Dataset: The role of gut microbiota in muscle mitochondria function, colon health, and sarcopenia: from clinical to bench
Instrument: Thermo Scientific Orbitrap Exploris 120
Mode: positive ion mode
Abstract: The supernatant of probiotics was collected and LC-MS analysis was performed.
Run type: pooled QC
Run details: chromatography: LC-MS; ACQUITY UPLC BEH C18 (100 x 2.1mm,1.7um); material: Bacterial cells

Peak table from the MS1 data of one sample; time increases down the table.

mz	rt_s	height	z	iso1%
863.1	41	3.5e6	1	48
764.0	41	2.9e6	-	-
862.6	41	2.7e6	1	77
503.3	41	2.4e6	-	-
94.4	41	2.1e6	-	-
799.0	41	2.0e6	-	-
861.6	41	1.1e6	-	-
859.1	41	1.0e6	-	-
282.1	41	2.7e6	-	-
786.0	41	2.7e6	-	-
267.1	41	2.0e6	-	-
837.5	41	9.0e5	-	-
200.1	41	8.7e5	-	-
869.6	42	6.6e6	-	-
915.6	42	4.5e6	-	-
821.5	42	4.3e6	-	-
763.5	42	3.9e6	-	-
676.4	42	3.8e6	-	-
822.0	42	3.7e6	-	-
96.7	42	3.2e6	-	-
625.3	42	3.0e6	-	-
864.6	42	2.5e6	-	-
884.6	42	2.3e6	-	-
843.1	42	2.1e6	-	-
840.0	42	1.3e6	-	-
547.3	42	8.6e5	-	-
585.3	43	7.0e6	-	-
858.1	43	6.5e6	-	-
857.1	43	5.3e6	-	-
669.3	43	3.4e6	-	-
72.2	43	2.6e6	-	-
800.5	43	2.6e6	-	-
843.5	43	2.3e6	-	-
865.1	43	2.1e6	-	-
259.1	43	1.8e6	-	-
276.1	43	3.9e6	-	-
748.4	43	3.9e6	-	-
705.4	43	2.6e6	-	-
808.0	43	2.5e6	-	-
920.6	43	2.3e6	-	-
842.6	43	1.7e6	-	-
629.3	44	4.7e6	-	-
636.4	44	3.5e6	-	-
134.1	44	1.5e6	-	-
713.3	45	2.5e6	-	-
658.4	45	1.7e6	-	-
346.7	45	3.7e6	-	-
86.1	45	2.0e6	-	-
84.1	45	1.7e6	-	-
186.1	45	1.2e6	-	-
76.9	46	6.5e6	-	-
355.7	46	2.3e6	-	-
600.7	46	1.5e6	-	-
592.7	46	1.1e6	-	-
285.1	47	7.0e6	1	17
166.1	47	5.6e6	-	-
657.4	47	4.9e6	-	-
77.0	47	2.1e6	-	-
600.4	47	1.8e6	-	-
97.0	47	1.8e6	-	-
591.7	47	1.5e6	-	-
577.7	47	1.1e6	-	-
213.1	47	6.7e6	-	-
246.1	47	5.8e6	-	-
885.1	47	1.6e6	-	-
217.1	47	1.2e6	-	-
223.1	47	1.1e6	-	-
1090.8	47	7.2e5	-	-
720.4	48	4.1e6	1	39
822.1	48	3.3e6	-	-
182.1	48	2.1e6	-	-
777.0	48	7.9e5	-	-
72.5	49	6.9e6	-	-
369.2	49	5.5e6	-	-
869.6	49	5.4e6	-	-
197.1	49	4.5e6	-	-
564.4	49	4.5e6	-	-
81.0	49	4.3e6	-	-
843.5	49	3.6e6	1	49
870.1	49	3.4e6	-	-
757.4	49	3.3e6	1	30
866.1	49	3.2e6	-	-
844.0	49	3.2e6	-	-
929.1	49	2.4e6	-	-
144.1	49	2.2e6	-	-
72.6	49	2.1e6	-	-
99.2	49	2.1e6	-	-
168.1	49	1.9e6	-	-
771.5	49	8.8e5	-	-
906.1	49	7.0e5	-	-
517.3	49	6.5e5	-	-
158.1	49	5.6e5	-	-
879.1	49	6.9e6	1	79
879.6	49	6.7e6	-	-
878.6	49	6.0e6	-	-
901.6	49	5.8e6	1	31
902.1	49	4.8e6	1	13
99.1	49	4.2e6	-	-
807.5	49	3.5e6	-	-
865.6	49	3.4e6	-	-
673.3	49	3.2e6	1	25
850.6	49	3.0e6	-	-
951.1	49	2.7e6	-	-
906.6	49	2.5e6	-	-
907.6	49	2.3e6	1	54
81.9	49	2.3e6	-	-
607.4	49	2.3e6	-	-
622.1	49	2.2e6	-	-
162.1	49	2.2e6	-	-
885.6	49	2.1e6	1	83
907.1	49	2.1e6	-	-
617.1	49	1.8e6	-	-
101.6	49	1.7e6	-	-
887.1	49	1.5e6	-	-
822.5	49	1.3e6	-	-
561.3	49	1.2e6	-	-
113.1	49	1.2e6	-	-
108.1	49	1.1e6	-	-
104.1	49	1.1e6	-	-
207.2	49	1.1e6	-	-
754.5	49	1.1e6	-	-
1062.7	49	1.1e6	-	-
273.2	49	1.1e6	-	-
279.1	49	1.0e6	-	-
291.2	49	8.7e5	-	-
733.0	49	8.0e5	-	-
1048.1	49	7.2e5	-	-
583.4	49	6.8e5	-	-
1025.8	49	6.6e5	-	-
900.6	50	4.9e6	-	-
901.1	50	4.5e6	-	-
724.5	50	3.6e6	1	41
928.6	50	3.2e6	1	60
924.1	50	2.4e6	-	-
887.6	50	2.1e6	-	-
950.6	50	1.5e6	-	-
284.1	50	1.1e6	-	-
972.6	50	6.7e5	-	-
150.1	51	1.4e6	-	-
717.4	51	2.3e6	-	-
701.4	51	2.0e6	1	46
606.4	51	1.6e6	-	-
198.1	51	1.6e6	-	-
592.7	51	1.4e6	-	-
77.5	51	1.2e6	-	-
77.4	52	3.7e6	-	-
621.7	52	2.9e6	-	-
602.4	52	1.2e6	-	-
583.1	52	1.0e6	-	-
430.2	52	9.8e5	-	-
163.1	52	8.6e5	-	-
391.2	53	6.5e6	-	-
349.2	53	3.5e6	-	-
607.1	53	2.5e6	-	-
295.1	53	1.6e6	-	-
597.7	53	1.0e6	-	-
757.5	53	9.0e5	-	-
297.1	53	6.8e5	-	-
298.1	53	6.7e6	-	-
209.1	53	4.2e6	-	-
371.2	53	3.7e6	-	-
86.7	53	3.5e6	-	-
231.1	53	2.1e6	-	-
146.1	53	2.0e6	-	-
621.1	53	1.9e6	-	-
830.0	53	1.9e6	-	-
801.4	53	1.9e6	1	44
615.1	53	1.8e6	-	-
888.1	53	1.7e6	-	-
644.4	53	1.6e6	-	-
909.6	53	1.3e6	-	-
924.6	53	1.3e6	-	-
607.7	53	1.2e6	-	-
86.8	53	1.2e6	-	-
800.5	53	1.2e6	-	-
908.1	53	1.0e6	-	-
314.1	53	9.6e5	-	-
886.1	53	9.6e5	-	-
71.7	53	7.6e5	-	-
75.1	53	5.4e5	-	-
267.1	54	4.3e6	-	-
808.5	54	4.0e6	1	38
140.1	54	2.1e6	-	-
605.4	54	1.9e6	-	-
311.1	54	1.5e6	-	-
798.5	54	1.1e6	-	-
573.3	54	6.1e5	-	-
636.8	55	1.4e6	-	-
313.2	55	1.0e6	-	-
489.2	55	1.0e6	-	-
743.5	55	8.4e5	-	-
228.1	55	6.9e6	1	17
282.1	55	4.6e6	-	-
290.2	55	3.5e6	-	-
183.1	55	1.5e6	-	-
137.1	55	1.3e6	-	-
318.2	55	7.9e5	-	-
100.1	55	5.2e5	-	-
211.1	56	4.8e6	-	-
422.8	56	2.2e6	-	-
